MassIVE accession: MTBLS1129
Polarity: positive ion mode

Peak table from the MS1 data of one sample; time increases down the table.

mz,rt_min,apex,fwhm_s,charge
158.027,6.09,2.9e4,124,-
605.548,6.09,6.2e3,39,1
255.945,6.09,9.9e3,18,-
466.292,6.10,1.5e4,3,1
272.936,6.10,7.1e3,15,-
703.573,6.11,5.9e3,6,1
235.169,6.12,1.7e4,3,1
273.650,6.12,1.5e4,3,2
508.340,6.13,5.7e4,3,1
286.310,6.13,1.2e4,3,1
268.298,6.13,6.2e3,3,-
528.308,6.13,6.1e3,4,1
530.319,6.13,6.1e3,4,1
476.274,6.14,9.3e3,4,1
454.295,6.14,5.6e4,3,1
313.276,6.14,4.6e4,3,1
246.623,6.14,1.3e4,2,-
340.321,6.14,8.2e3,5,1
449.196,6.14,6.6e3,3,-
492.242,6.14,6.3e3,3,-
570.354,6.15,1.7e4,3,1
546.355,6.15,8.9e3,3,1
462.299,6.16,4.6e4,3,1
279.233,6.16,4.1e4,4,1
240.099,6.16,1.4e4,4,-
580.292,6.16,4.3e4,3,1
309.626,6.16,2.4e4,4,2
496.567,6.17,5.5e4,3,1
184.074,6.17,2.8e4,3,-
597.281,6.17,1.4e4,3,1
496.744,6.17,1.3e4,2,-
515.313,6.17,1.2e4,3,2
534.294,6.17,1.1e4,3,1
603.301,6.17,9.9e3,4,1
459.247,6.17,7.4e3,3,-
564.314,6.17,6.1e3,3,1
295.195,6.17,5.6e3,3,-
335.189,6.17,5.4e3,4,-
240.102,6.17,1.6e4,3,-
276.657,6.17,1.3e4,2,-
336.223,6.17,1.1e4,3,-
457.275,6.18,1.1e4,3,1
301.636,6.18,9.4e3,3,2
332.329,6.20,9.5e3,3,1
124.087,6.22,3.3e4,75,-
184.003,6.22,1.1e4,3,-
231.910,6.23,5.9e3,2,-
303.232,6.23,2.6e4,4,1
231.907,6.23,7.8e3,17,-
359.192,6.23,5.2e3,3,-
504.310,6.24,1.9e4,3,1
239.969,6.24,7.5e3,4,-
840.561,6.24,6.4e3,3,1
801.491,6.24,5.8e3,3,1
796.538,6.25,2.3e4,3,1
292.657,6.25,2.2e4,3,2
753.515,6.26,2.8e4,3,1
757.468,6.26,1.8e4,3,-
600.351,6.26,7.9e3,3,1
568.336,6.26,3.1e4,2,1
336.309,6.26,2.6e4,3,-
555.234,6.26,8.9e3,2,-
782.562,6.26,6.5e3,2,-
560.224,6.26,6.0e3,2,-
291.254,6.27,2.7e4,2,1
255.631,6.27,2.1e4,3,2
490.224,6.27,1.7e4,3,1
538.244,6.27,1.4e4,2,1
365.135,6.27,1.0e4,3,1
380.335,6.27,9.5e3,3,1
358.262,6.27,8.6e3,3,-
288.603,6.27,8.5e3,2,-
151.097,6.27,8.1e3,2,-
329.209,6.27,6.0e3,3,-
357.261,6.27,4.7e4,3,1
473.268,6.27,3.6e4,2,2
335.280,6.27,3.2e4,3,-
454.679,6.27,3.0e4,2,1
366.337,6.27,2.6e4,3,1
454.788,6.27,1.6e4,1,-
450.358,6.27,1.4e4,3,1
472.214,6.27,1.2e4,3,-
247.637,6.27,9.0e3,3,-
431.187,6.27,6.4e3,5,-
474.259,6.27,5.7e3,2,-
465.278,6.27,5.7e3,3,2
375.208,6.27,5.4e3,3,1
691.457,6.27,5.3e3,3,-
603.296,6.28,2.1e4,2,-
945.521,6.28,1.6e4,2,1
282.281,6.28,1.4e4,3,-
433.231,6.28,1.2e4,3,1
505.272,6.28,9.7e3,3,2
502.345,6.28,8.7e3,1,-
492.738,6.28,5.6e3,2,-
713.442,6.28,4.2e4,3,1
513.264,6.28,2.4e4,3,2
739.903,6.28,7.4e3,2,-
474.749,6.28,6.1e3,3,-
540.320,6.28,6.0e3,2,-
987.567,6.29,6.1e4,3,1
486.300,6.29,2.5e4,3,2
444.367,6.29,1.9e4,3,1
752.942,6.29,1.2e4,3,1
472.770,6.29,1.0e4,2,-
993.120,6.29,1.0e4,3,1
463.762,6.29,8.3e3,3,2
647.436,6.29,8.1e3,5,-
647.430,6.29,8.7e3,3,-
792.425,6.29,7.6e3,2,2
140.544,6.29,7.0e3,4,-
972.589,6.29,6.3e3,3,1
760.928,6.29,5.8e3,3,-
289.177,6.30,1.9e4,5,2
503.281,6.30,1.3e4,2,-
521.634,6.30,1.0e4,3,3
336.221,6.30,7.6e3,3,-
685.391,6.30,7.5e3,3,1
730.407,6.30,7.2e3,3,2
926.512,6.30,7.0e3,3,1
792.920,6.30,5.6e3,3,-
526.300,6.31,5.9e4,4,2
496.973,6.31,5.6e4,3,-
356.529,6.31,5.2e4,3,3
280.174,6.31,4.8e4,4,-
515.545,6.31,4.5e4,3,-
499.211,6.31,4.2e4,3,-
498.109,6.31,4.1e4,1,-
267.946,6.31,3.4e4,4,-
500.854,6.31,2.4e4,3,-
502.104,6.31,2.4e4,3,-
991.987,6.31,2.2e4,2,-
177.958,6.31,2.0e4,5,-
258.643,6.31,2.0e4,4,-
351.203,6.31,1.5e4,4,3
482.735,6.31,1.4e4,4,2
534.790,6.31,1.3e4,4,1
805.459,6.31,1.3e4,3,2
499.576,6.31,1.2e4,2,-
522.796,6.31,9.9e3,3,1
771.964,6.31,8.4e3,2,2
763.263,6.31,7.8e3,2,2
148.535,6.31,7.7e3,5,-
291.617,6.31,7.5e3,4,2
516.048,6.31,7.3e3,3,-
275.637,6.31,6.9e3,3,-
296.058,6.31,5.7e3,4,-
298.142,6.31,5.5e3,3,2
754.990,6.31,4.1e4,3,2
524.300,6.31,4.0e4,3,2
259.658,6.31,3.4e4,4,2
526.802,6.31,3.2e4,3,2
525.299,6.31,1.8e4,3,2
342.335,6.31,1.2e4,4,1
277.665,6.31,1.2e4,6,1
297.147,6.31,1.1e4,4,2
268.318,6.31,9.7e3,4,-
543.274,6.31,9.1e3,3,2
566.295,6.31,8.7e3,2,-
557.289,6.31,8.5e3,4,-
997.671,6.31,7.8e3,3,1
260.661,6.31,7.3e3,3,-
796.969,6.31,7.2e3,3,-
648.465,6.31,6.2e3,5,-
136.932,6.31,5.9e3,5,-
351.868,6.31,5.6e3,4,-
314.030,6.31,5.5e3,4,-
184.075,6.32,5.2e4,4,1
564.315,6.32,2.5e4,5,1
269.647,6.32,2.4e4,4,2
557.798,6.32,1.9e4,4,2
517.311,6.32,1.4e4,3,2
374.189,6.32,1.4e4,5,2
805.470,6.32,1.2e4,4,2
318.614,6.32,9.3e3,3,1
603.408,6.32,9.2e3,5,-
788.980,6.32,7.5e3,4,1
595.263,6.32,7.2e3,3,1
641.367,6.32,6.9e3,3,1
564.773,6.32,5.3e3,3,-
339.290,6.32,6.3e4,4,1
765.977,6.32,3.7e4,4,2
277.154,6.32,2.3e4,6,-
518.732,6.32,1.9e4,4,-
797.473,6.32,1.6e4,3,2
598.278,6.32,1.4e4,5,1
565.782,6.32,1.3e4,4,-
475.217,6.32,1.1e4,3,-
159.948,6.32,7.8e3,5,-
309.625,6.33,5.4e4,6,2
597.282,6.33,4.2e4,6,-
775.983,6.33,1.1e4,3,2
602.273,6.33,9.2e3,5,-
528.321,6.33,3.1e4,3,2
301.636,6.33,2.1e4,6,2
559.384,6.33,1.5e4,4,-
318.119,6.33,1.1e4,6,1
240.099,6.33,1.0e4,3,-
332.331,6.34,5.1e4,3,1
400.546,6.34,4.3e4,2,1
522.589,6.34,8.8e3,2,-
586.304,6.34,8.5e3,6,-
400.705,6.34,6.7e3,2,-
310.629,6.34,5.9e3,6,2
576.655,6.34,5.2e3,3,-
544.336,6.35,6.2e4,3,1
280.660,6.35,5.6e4,2,-
604.440,6.35,9.5e3,5,-
105.111,6.35,6.1e3,21,-
570.352,6.35,5.5e3,3,-
365.136,6.35,1.1e4,4,1
555.292,6.35,8.5e3,6,1
532.619,6.35,7.6e3,2,-
399.252,6.36,3.5e4,3,-
471.331,6.36,2.8e4,4,-
560.412,6.36,1.7e4,4,-
553.314,6.36,7.8e3,4,-
306.129,6.36,5.8e3,4,2
408.292,6.36,5.8e3,3,-
421.234,6.36,5.5e4,3,1
516.387,6.36,2.3e4,3,1
611.249,6.36,6.4e3,5,-
488.586,6.36,5.4e3,3,-
472.361,6.37,3.7e4,4,-
427.306,6.37,3.6e4,4,-
509.286,6.37,7.4e3,4,1
465.257,6.37,6.3e3,3,1
437.202,6.37,5.4e3,3,-
428.335,6.37,3.1e4,4,1
465.264,6.37,6.7e3,3,1
239.966,6.37,5.3e3,4,-
214.918,6.38,2.7e4,6,-
383.280,6.38,2.4e4,4,-
384.308,6.38,1.2e4,5,1
123.041,6.38,9.1e3,8,-
317.208,6.38,1.3e4,4,-
112.979,6.38,8.6e3,7,-
128.019,6.38,5.9e3,7,-
97.992,6.39,2.8e4,7,-
143.997,6.39,1.2e4,6,-
184.003,6.39,8.1e3,2,-
84.961,6.39,2.2e4,6,-
142.978,6.39,2.2e4,6,-
141.000,6.39,1.2e4,8,-
303.231,6.39,1.1e4,3,1
167.014,6.39,8.3e3,6,-
255.945,6.39,6.8e3,6,-
284.333,6.40,1.9e4,2,1
110.009,6.40,1.2e4,6,-
470.384,6.40,6.0e3,3,-
337.274,6.40,1.3e4,4,1
473.267,6.40,1.2e4,4,-
507.296,6.40,9.0e3,4,2
547.233,6.40,8.4e3,4,-
531.271,6.40,7.1e3,3,-
279.096,6.43,1.1e4,9,-
301.609,6.43,1.0e4,3,2
448.340,6.43,8.6e3,2,-
761.592,6.43,7.6e3,2,-
581.254,6.43,6.6e3,2,1
586.241,6.43,5.9e3,3,-
251.645,6.43,2.7e4,4,2
457.204,6.43,2.5e4,2,-
498.231,6.43,2.2e4,4,-
372.349,6.43,1.5e4,3,1
278.607,6.43,1.2e4,3,-
518.760,6.43,1.1e4,2,-
536.228,6.43,1.1e4,3,1
481.930,6.43,7.6e3,2,-
502.518,6.43,5.4e3,2,-
480.707,6.44,5.5e4,3,1
480.817,6.44,3.9e4,2,1
426.567,6.44,3.6e4,2,1
459.246,6.44,2.8e4,4,-
308.295,6.44,2.1e4,4,1
959.600,6.44,1.1e4,3,1
778.924,6.44,6.2e3,2,2
981.575,6.44,5.8e3,2,-
998.564,6.44,1.7e4,3,-
512.319,6.44,1.4e4,3,2
539.279,6.44,1.1e4,3,2
419.251,6.44,7.0e3,4,-
544.576,6.45,5.9e4,6,1
422.302,6.45,9.8e3,3,1
528.362,6.45,8.8e3,6,-
476.369,6.45,7.1e3,3,1
479.782,6.45,5.7e3,2,-
322.632,6.45,1.8e4,9,2
470.290,6.45,1.1e4,3,2
486.268,6.45,1.0e4,6,-
917.598,6.45,9.8e3,3,1
314.644,6.45,7.6e3,10,-
489.778,6.45,5.2e3,2,-
272.669,6.46,5.1e4,5,2
497.250,6.46,1.6e4,4,2
623.297,6.46,1.3e4,9,1
518.773,6.46,1.1e4,4,-
757.919,6.46,1.0e4,4,2
917.591,6.46,1.0e4,3,1
435.221,6.46,9.9e3,3,-
939.566,6.46,6.7e3,2,1
288.642,6.46,5.4e3,4,-
524.025,6.46,4.1e4,2,-
955.543,6.46,4.0e4,3,1
524.157,6.46,1.2e4,2,-
273.667,6.46,1.1e4,5,-
508.288,6.46,1.0e4,3,-
533.844,6.46,9.1e3,3,2
282.652,6.46,8.8e3,5,-
552.317,6.46,7.3e3,4,1
999.587,6.46,6.4e3,3,-
526.887,6.46,6.3e3,2,-
715.892,6.46,5.6e3,3,2
290.640,6.46,5.4e3,4,2
485.265,6.47,5.2e4,5,-
997.582,6.47,4.0e4,2,-
491.309,6.47,2.6e4,3,2
625.454,6.47,1.9e4,2,1
184.075,6.47,1.8e4,4,-
510.286,6.47,1.1e4,3,2
801.999,6.47,9.5e3,3,2
875.581,6.47,9.3e3,3,1
590.329,6.47,8.8e3,5,1
451.213,6.47,8.3e3,4,-
290.158,6.47,6.7e3,3,-
981.603,6.47,6.2e3,3,1
479.796,6.47,6.1e3,3,-
759.970,6.47,5.6e3,3,1
439.794,6.47,3.1e4,3,-
913.529,6.47,2.9e4,3,1
420.287,6.47,2.9e4,3,1
284.295,6.47,2.5e4,4,-
474.229,6.47,1.8e4,4,-
717.942,6.47,1.7e4,3,2
364.260,6.47,1.4e4,4,1
736.916,6.47,1.3e4,3,2
477.779,6.47,8.7e3,3,-
271.650,6.47,7.4e3,4,-
373.872,6.47,7.2e3,3,-
770.961,6.47,6.9e3,3,2
507.280,6.47,6.0e3,4,-
728.931,6.47,5.7e3,3,2
415.190,6.47,5.7e3,4,-
468.259,6.47,5.2e3,1,2
456.218,6.48,2.8e4,5,-
417.237,6.48,2.4e4,3,1
230.638,6.48,1.2e4,3,2
267.286,6.48,1.2e4,4,-
494.217,6.48,1.0e4,3,1
251.152,6.48,9.9e3,4,-
247.633,6.48,8.7e3,2,-
476.745,6.48,8.4e3,4,-
395.257,6.48,7.5e3,3,1
449.789,6.48,7.3e3,3,-
482.586,6.48,7.1e3,3,-
870.488,6.48,5.9e3,3,1
460.497,6.48,5.8e3,3,-
521.830,6.48,5.7e3,3,-
260.661,6.48,3.5e4,3,2
257.601,6.48,1.1e4,4,2
539.238,6.49,9.4e3,3,1
644.262,6.49,5.5e3,7,-
629.311,6.49,1.9e4,7,1
506.273,6.49,1.1e4,3,-
704.575,6.49,5.4e3,23,-
625.392,6.50,8.2e3,32,1
530.322,6.50,7.3e3,3,-
279.093,6.51,4.7e4,3,1
321.211,6.51,2.0e4,2,-
198.940,6.51,1.4e4,1,-
101.948,6.51,1.1e4,1,-
572.373,6.52,4.6e4,3,1
594.350,6.52,1.8e4,3,1
548.375,6.52,7.9e3,4,-
428.336,6.52,7.6e3,17,-
562.246,6.52,5.3e3,8,-
480.534,6.52,2.0e4,3,-
305.664,6.52,8.5e3,3,2
300.990,6.52,8.4e3,3,-
363.322,6.53,5.9e3,2,-
472.361,6.54,6.8e3,22,-
406.275,6.54,1.9e4,4,1
342.337,6.54,1.9e4,3,1
489.283,6.54,8.7e3,1,1
427.304,6.54,5.6e3,21,-
452.373,6.55,3.1e4,3,1
399.179,6.55,8.0e3,3,-
371.100,6.55,1.0e4,3,1
355.070,6.55,9.6e3,3,-
411.093,6.56,3.6e4,3,1
510.356,6.56,6.2e4,6,1
274.659,6.56,1.0e4,3,2
326.378,6.56,8.3e3,3,1
81.522,6.57,2.2e4,33,-
255.945,6.57,6.9e3,6,-
61.008,6.58,7.1e3,33,-
637.265,6.58,6.3e3,8,-
319.136,6.58,5.2e3,4,2
225.914,6.58,6.1e3,2,-
621.297,6.58,6.0e3,8,-
